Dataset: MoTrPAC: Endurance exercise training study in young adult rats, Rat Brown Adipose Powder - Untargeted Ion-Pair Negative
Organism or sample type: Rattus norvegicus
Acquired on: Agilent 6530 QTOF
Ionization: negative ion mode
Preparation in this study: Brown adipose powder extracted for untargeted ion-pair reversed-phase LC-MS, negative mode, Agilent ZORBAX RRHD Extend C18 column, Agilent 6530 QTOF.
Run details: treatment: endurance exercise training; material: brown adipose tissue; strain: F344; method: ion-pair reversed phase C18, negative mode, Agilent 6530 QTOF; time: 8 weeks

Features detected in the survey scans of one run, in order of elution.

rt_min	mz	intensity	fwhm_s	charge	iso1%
15.30	1032.589	1.1e4	5	1	47
15.30	534.282	9.8e3	5	1	23
15.30	362.195	8.2e3	5	1	23
15.30	359.220	7.6e3	5	1	28
15.30	806.502	4.9e3	9	-	-
15.30	143.991	4.3e3	20	-	-
15.30	1117.568	4.3e3	6	-	-
15.30	515.274	4.2e3	5	1	30
15.30	1075.694	2.7e3	5	1	68
15.32	1134.658	6.3e3	6	1	55
15.32	382.296	3.7e3	5	-	-
15.32	527.407	2.8e3	4	-	-
15.33	540.332	8.4e3	6	1	37
15.33	477.392	6.5e3	4	-	-
15.33	807.509	5.4e3	6	1	51
15.33	804.537	4.9e3	4	1	53
15.33	394.183	4.3e3	5	-	-
15.33	1131.678	4.3e3	6	1	47
15.33	530.303	3.7e3	6	1	25
15.33	724.302	3.6e3	10	1	34
15.33	391.208	3.6e3	6	-	-
15.33	904.568	2.7e3	4	-	-
15.33	718.351	2.5e3	10	-	-
15.35	721.327	3.9e3	7	-	-
15.35	979.693	2.6e3	4	-	-
15.37	409.236	1.3e4	7	-	-
15.37	1004.337	1.3e4	9	1	47
15.37	1045.667	1.3e4	5	1	52
15.37	897.231	1.1e4	10	-	-
15.37	472.233	9.7e3	7	1	28
15.37	484.365	8.1e3	6	1	43
15.37	950.388	7.1e3	5	1	53
15.37	982.208	7.0e3	6	-	-
15.37	351.221	6.8e3	6	-	-
15.37	487.339	5.1e3	5	1	37
15.37	1067.649	4.4e3	4	1	73
15.37	820.516	4.1e3	9	-	-
15.37	1152.626	3.8e3	4	1	43
15.37	568.345	3.2e3	7	-	-
15.37	608.357	3.1e3	6	-	-
15.37	982.672	3.0e3	5	1	62
15.37	424.344	2.7e3	6	-	-
15.38	572.316	1.3e4	6	1	23
15.38	413.291	1.1e4	5	1	31
15.38	684.298	5.1e3	5	-	-
15.38	569.343	3.6e3	6	-	-
15.38	742.271	3.0e3	7	-	-
15.40	1058.604	1.2e4	5	1	53
15.40	321.210	9.9e3	4	-	-
15.40	1143.581	6.9e3	5	1	56
15.40	966.640	5.2e3	5	1	55
15.40	381.247	3.9e3	13	1	38
15.40	547.321	2.5e3	7	-	-
15.42	979.576	9.0e3	5	1	62
15.42	541.291	7.3e3	6	1	35
15.42	903.182	5.6e3	7	1	36
15.42	1064.555	5.4e3	5	1	51
15.42	645.276	3.9e3	5	1	33
15.42	363.222	2.9e3	8	-	-
15.42	561.356	2.8e3	41	-	-
15.42	1149.533	2.7e3	4	-	-
15.43	1078.669	1.4e4	6	1	56
15.43	1104.684	1.1e4	5	1	58
15.43	1084.618	1.1e4	5	1	52
15.43	818.204	8.5e3	7	1	33
15.43	662.366	7.0e3	6	1	38
15.43	1169.596	5.1e3	5	1	60
15.43	1052.334	3.8e3	9	-	-
15.43	609.354	3.5e3	6	-	-
15.43	566.350	2.9e3	6	1	32
15.43	613.287	2.8e3	5	-	-
15.45	665.341	8.6e3	6	1	32
15.45	435.252	6.1e3	7	-	-
15.45	498.247	5.6e3	7	-	-
15.45	1163.645	5.0e3	7	1	71
15.45	506.324	4.2e3	5	1	31
15.45	1189.661	4.1e3	5	1	63
15.45	988.158	3.7e3	7	1	40
15.47	923.247	1.1e4	6	1	27
15.47	748.550	8.3e3	5	1	51
15.47	529.426	7.5e3	4	1	26
15.47	1008.224	7.3e3	6	1	28
15.47	729.387	6.7e3	5	1	41
15.47	420.198	5.4e3	5	-	-
15.47	1093.200	4.7e3	6	1	31
15.47	417.224	4.1e3	5	-	-
15.47	524.310	3.8e3	7	-	-
15.47	435.129	3.4e3	5	-	-
15.47	633.352	2.9e3	8	1	52
15.47	1178.178	2.8e3	5	-	-
15.47	423.173	2.6e3	4	-	-
15.47	1073.135	2.5e3	7	-	-
15.48	848.580	9.4e3	4	1	42
15.48	395.248	8.6e3	5	-	-
15.48	822.569	7.0e3	5	-	-
15.48	603.439	6.2e3	4	1	40
15.48	741.809	4.3e3	5	-	-
15.48	1067.186	4.2e3	5	-	-
15.48	656.832	3.7e3	6	-	-
15.48	315.233	3.7e3	5	-	-
15.48	821.435	3.3e3	6	1	67
15.48	1053.338	2.5e3	9	-	-
15.50	511.304	7.2e3	6	1	38
15.50	413.292	5.7e3	5	-	-
15.50	677.455	4.3e3	4	-	-
15.50	655.474	4.1e3	4	-	-
15.50	494.214	2.9e3	5	-	-
15.52	1109.186	7.8e3	9	-	-
15.52	1120.669	7.1e3	5	1	59
15.52	1179.630	3.8e3	7	1	61
15.52	1100.602	2.6e3	5	-	-
15.53	1094.652	9.0e3	6	1	57
15.53	439.275	5.5e3	5	1	32
15.53	763.327	4.2e3	5	1	38
15.53	640.346	2.7e3	6	-	-
15.55	241.217	1.2e4	4	1	25
15.55	766.302	6.4e3	5	1	32
15.55	499.280	3.4e3	5	-	-
15.57	521.261	1.3e4	7	1	30
15.57	1024.208	1.0e4	8	1	38
15.57	1058.592	7.0e3	5	1	49
15.57	743.446	5.8e3	7	1	38
15.57	483.300	4.9e3	5	-	-
15.57	1143.570	4.0e3	4	-	-
15.57	518.287	3.7e3	6	-	-
15.58	606.239	7.4e3	6	1	25
15.58	925.542	6.9e3	4	1	58
15.58	1194.163	5.5e3	8	1	34
15.58	691.217	5.5e3	6	1	30
15.58	776.193	4.4e3	5	-	-
15.58	527.327	3.2e3	5	1	41
15.58	824.585	3.0e3	7	1	69
15.58	1110.188	2.6e3	9	-	-
15.60	538.351	1.1e4	6	1	32
15.60	470.214	7.2e3	5	-	-
15.60	467.238	6.2e3	6	1	22
15.60	798.565	5.6e3	5	1	48
15.60	485.145	5.3e3	5	-	-
15.60	782.569	3.8e3	4	1	53
15.60	626.307	2.9e3	6	-	-
15.60	946.150	2.7e3	4	-	-
15.60	714.431	2.5e3	4	-	-
15.62	609.351	8.7e3	5	1	38
15.62	504.310	4.3e3	5	-	-
15.62	737.486	4.2e3	6	1	40
15.62	358.296	3.5e3	5	-	-
15.62	796.259	3.3e3	6	-	-
15.62	861.170	3.1e3	7	-	-
15.62	708.396	3.0e3	5	1	42
15.62	711.281	3.0e3	6	-	-
15.62	606.376	3.0e3	6	1	45
15.63	466.295	9.2e3	6	-	-
15.63	631.259	7.9e3	5	-	-
15.63	716.236	7.2e3	5	-	-
15.63	801.216	4.7e3	5	-	-
15.63	886.193	3.5e3	7	-	-
15.63	897.231	3.5e3	11	-	-
15.63	520.313	3.2e3	6	-	-
15.63	505.376	3.1e3	6	-	-
15.63	594.342	3.1e3	6	-	-
15.63	546.284	3.0e3	8	-	-
15.63	1056.146	2.7e3	5	-	-
15.65	605.455	1.1e4	4	-	-
15.65	475.246	5.8e3	6	-	-
15.65	741.292	3.5e3	6	-	-
15.65	971.170	3.0e3	6	-	-
15.66	788.580	9.9e3	4	1	52
15.66	656.314	7.1e3	6	1	36
15.66	717.234	6.8e3	7	1	29
15.66	802.211	5.6e3	7	1	28
15.66	826.270	5.4e3	7	1	43
15.66	596.281	5.2e3	4	-	-
15.66	887.192	3.8e3	7	1	28
15.66	972.166	3.6e3	7	-	-
15.66	996.223	3.5e3	7	1	28
15.66	1081.202	3.1e3	6	1	33
15.66	1057.144	2.9e3	7	-	-
15.68	443.239	1.2e4	7	1	24
15.68	241.217	1.1e4	7	1	21
15.68	449.188	9.5e3	7	1	25
15.68	461.144	9.3e3	7	1	24
15.68	883.676	9.0e3	5	1	64
15.68	547.277	8.4e3	7	1	33
15.68	680.297	7.7e3	6	-	-
15.68	774.565	6.0e3	6	1	54
15.68	911.246	5.2e3	7	1	38
15.68	609.527	4.8e3	7	1	44
15.68	850.252	3.2e3	6	-	-
15.68	531.190	3.1e3	6	-	-
15.68	800.580	3.1e3	5	1	43
15.68	534.166	2.9e3	4	-	-
15.68	748.437	2.8e3	5	1	44
15.68	678.392	2.6e3	6	-	-
15.70	666.432	1.1e4	5	1	39
15.70	765.275	4.3e3	5	-	-
15.70	528.216	3.3e3	6	-	-
15.70	384.237	2.8e3	6	-	-
15.70	525.243	2.6e3	6	-	-
15.70	379.159	2.5e3	4	-	-
15.70	935.231	2.5e3	5	-	-
15.71	567.341	3.4e3	6	-	-
15.73	631.471	6.6e3	4	1	41
15.73	416.284	4.4e3	5	-	-
15.73	410.162	3.0e3	37	1	35
15.73	714.265	3.0e3	5	-	-
15.73	1038.018	2.8e3	9	-	-
15.73	550.332	2.8e3	13	-	-
15.73	481.124	2.8e3	23	-	-
15.75	626.349	3.3e3	5	-	-
15.76	414.226	1.1e4	6	1	42
15.76	411.252	9.7e3	5	1	34
15.76	565.287	7.1e3	7	1	28
15.76	805.439	6.2e3	6	1	45
15.76	650.265	5.2e3	5	-	-
15.76	706.313	4.8e3	6	1	32
15.76	735.244	4.5e3	5	-	-
15.76	384.312	4.0e3	6	1	36
15.76	387.287	3.1e3	6	-	-
15.76	802.597	2.9e3	6	1	53
15.76	820.221	2.7e3	6	-	-
15.78	543.342	1.1e4	6	1	31
15.78	852.613	6.5e3	4	1	44
15.78	540.366	5.1e3	7	-	-
15.78	1003.674	2.8e3	4	1	43
15.80	1108.716	8.8e3	5	1	51
15.80	664.383	6.8e3	6	1	38
15.80	1193.694	5.9e3	5	1	50
15.80	667.355	5.6e3	7	1	48
15.80	325.274	2.6e3	6	-	-
15.81	1095.218	1.1e4	8	1	34
15.81	1180.196	9.1e3	8	1	34
15.81	280.159	5.9e3	143	-	-
15.81	790.596	3.0e3	5	1	36
15.81	352.211	2.7e3	6	-	-
15.81	465.300	2.5e3	7	-	-
15.83	349.237	3.5e3	5	-	-
15.83	431.313	2.5e3	6	-	-
15.85	974.384	3.8e3	6	1	48
15.85	613.337	3.2e3	5	-	-
15.86	231.943	7.6e3	20	-	-
15.86	596.354	2.9e3	6	-	-
15.88	602.348	1.3e4	5	1	34
15.88	826.786	1.2e4	20	1	7
15.88	401.899	1.1e4	22	-	-
15.88	1081.719	8.7e3	9	-	-
15.88	610.373	5.7e3	7	-	-
15.88	611.371	4.9e3	6	1	29
15.88	868.064	2.5e3	21	-	-
15.90	486.876	1.4e4	21	-	-
15.90	911.764	1.1e4	18	-	-
15.90	996.742	9.1e3	18	-	-
15.90	1166.696	7.2e3	9	-	-
15.90	316.921	5.7e3	23	-	-
15.90	250.144	5.3e3	4	-	-
15.90	494.300	5.3e3	43	-	-
15.90	755.446	2.9e3	6	1	56
15.90	566.101	2.6e3	23	-	-
15.90	878.501	2.5e3	5	-	-
15.90	877.498	2.5e3	6	-	-
15.91	715.416	5.8e3	5	1	49
15.91	450.298	4.1e3	6	-	-
15.91	403.285	3.2e3	4	1	26
15.91	132.924	2.8e3	37	-	-
15.91	953.041	2.6e3	21	1	36
15.93	1032.367	1.3e4	7	1	52
15.93	387.252	1.2e4	5	1	29
15.93	390.226	1.2e4	5	1	29
15.93	744.287	7.4e3	5	1	37
15.93	829.265	5.8e3	5	1	29
15.93	914.242	4.8e3	4	-	-
15.93	999.220	4.8e3	5	-	-
15.93	489.356	4.1e3	6	1	34
15.93	1054.350	3.7e3	6	1	73
15.93	1084.197	3.3e3	4	-	-
15.93	1169.175	3.0e3	3	-	-
15.93	764.557	2.8e3	15	-	-
15.93	491.321	2.5e3	9	-	-
15.95	905.197	1.2e4	4	-	-
15.95	990.174	8.7e3	4	1	26
15.95	1075.153	6.5e3	4	-	-
15.95	486.380	6.3e3	7	1	33
15.95	1160.130	5.7e3	5	-	-
15.95	205.082	2.5e3	6	-	-
15.96	543.305	8.7e3	6	-	-
15.96	983.606	6.0e3	4	1	58
15.96	970.671	5.1e3	4	1	73
15.96	1068.584	3.8e3	4	-	-
15.96	161.093	2.6e3	6	-	-
15.98	828.612	8.3e3	8	1	43
15.98	1173.627	7.9e3	5	1	53
15.98	647.291	4.6e3	6	1	33
15.98	1075.713	4.4e3	6	1	53
16.00	415.306	7.6e3	5	1	26
16.00	749.357	5.7e3	7	1	40
16.00	835.548	5.1e3	7	1	47
16.00	500.263	4.4e3	7	-	-
16.00	834.532	4.0e3	12	-	-
16.00	644.317	3.6e3	7	1	33
16.00	848.547	3.0e3	12	-	-
16.00	789.444	2.7e3	5	1	53
16.00	441.248	2.5e3	4	-	-
16.01	568.362	1.0e4	6	-	-
16.01	1190.718	7.0e3	5	1	67
16.01	437.267	6.2e3	7	1	27
16.01	558.332	4.7e3	7	1	35
16.01	752.332	4.4e3	10	1	41
16.01	1187.742	4.1e3	4	1	64
16.01	746.383	3.7e3	6	1	45
16.01	610.405	2.9e3	8	-	-
16.03	578.366	2.8e3	11	-	-
16.03	878.629	2.5e3	5	1	66
16.06	506.325	1.1e4	6	1	29
16.06	293.248	3.3e3	5	-	-
16.08	419.240	1.3e4	7	1	24
16.08	1056.817	6.6e3	6	1	70
16.08	945.578	4.3e3	6	1	49
16.08	942.603	3.7e3	5	1	34
16.08	948.553	3.1e3	7	1	45
16.08	494.326	2.7e3	4	-	-
16.10	422.213	1.3e4	8	1	22
16.10	615.458	1.3e4	6	1	46
16.10	811.678	6.6e3	5	1	62
16.10	618.433	6.4e3	6	1	34
16.10	425.189	6.1e3	7	1	19
16.10	504.217	2.7e3	8	-	-
16.11	437.144	6.7e3	8	1	34
16.11	608.393	5.5e3	7	1	36
16.11	549.343	3.5e3	5	1	37
16.13	611.368	8.3e3	7	-	-
16.13	612.363	4.6e3	4	-	-
16.13	1012.245	2.5e3	12	-	-
16.15	130.944	5.3e3	54	-	-
16.16	1180.195	1.1e4	13	1	31
16.16	559.471	9.0e3	4	1	32
16.18	1095.218	1.4e4	14	1	35
16.20	416.242	1.1e4	6	1	23
16.20	1011.243	6.6e3	13	-	-
16.20	854.627	5.5e3	6	1	61
16.20	717.505	4.4e3	4	1	33
16.20	612.547	2.5e3	8	-	-
16.21	670.464	1.2e4	6	1	51
16.21	463.160	1.2e4	8	1	22
16.21	413.268	7.9e3	6	1	39
16.21	886.614	5.7e3	6	1	59
16.21	889.590	5.1e3	7	1	61
16.21	530.232	4.6e3	7	1	34
16.21	533.208	4.1e3	7	1	23
16.21	749.493	3.6e3	5	1	40
16.21	971.728	3.0e3	5	1	54
16.21	939.739	2.9e3	5	1	58
16.21	651.449	2.6e3	9	1	42
16.23	889.724	1.1e4	5	1	58
16.23	451.204	1.1e4	7	1	27
16.23	752.468	3.7e3	5	1	46
16.23	527.258	2.8e3	8	-	-
16.23	424.191	2.6e3	7	-	-
16.26	611.544	5.0e3	9	-	-
16.26	771.480	2.7e3	9	1	39
16.30	634.270	8.4e3	6	1	31
16.30	596.393	5.7e3	8	-	-
16.30	889.205	4.1e3	6	1	37
16.30	481.124	3.1e3	59	-	-
16.30	546.316	2.6e3	6	-	-
16.31	578.350	9.6e3	6	1	32
16.31	549.293	9.6e3	6	1	34
16.31	719.248	6.5e3	6	1	29
16.31	804.225	5.1e3	6	1	35
16.31	974.182	4.7e3	5	1	28
16.33	337.236	2.5e3	10	-	-
16.35	373.296	7.6e3	5	1	29
16.35	351.252	3.4e3	6	-	-
16.36	401.899	1.3e4	61	-	-
16.36	354.226	3.7e3	6	-	-
16.36	418.300	2.6e3	5	-	-
16.40	569.358	4.7e3	9	-	-
16.40	492.319	4.4e3	10	-	-
16.41	708.328	3.2e3	6	-	-
16.41	391.292	2.6e3	7	-	-
16.43	445.368	1.0e4	5	1	28
16.43	604.365	7.4e3	5	-	-
16.43	444.316	4.4e3	5	-	-
16.43	443.248	3.4e3	7	1	44
16.43	953.041	3.3e3	58	-	-
16.43	506.244	2.8e3	5	-	-
16.45	996.742	1.3e4	56	-	-
16.45	392.242	1.3e4	5	-	-
16.45	389.267	1.1e4	6	1	29
16.45	389.309	1.0e4	44	-	-
16.45	316.921	6.3e3	60	-	-
16.45	386.328	4.6e3	6	-	-
16.45	854.300	4.5e3	6	1	31
16.45	684.346	4.3e3	6	1	34
16.45	467.287	4.0e3	7	1	41
16.45	769.323	3.1e3	7	1	48
16.46	1081.720	1.0e4	57	-	-
16.46	596.392	8.7e3	8	1	31
16.46	939.278	3.3e3	7	1	36
16.46	399.322	3.0e3	21	-	-
16.46	474.246	2.5e3	5	-	-
16.50	1166.697	8.7e3	56	-	-
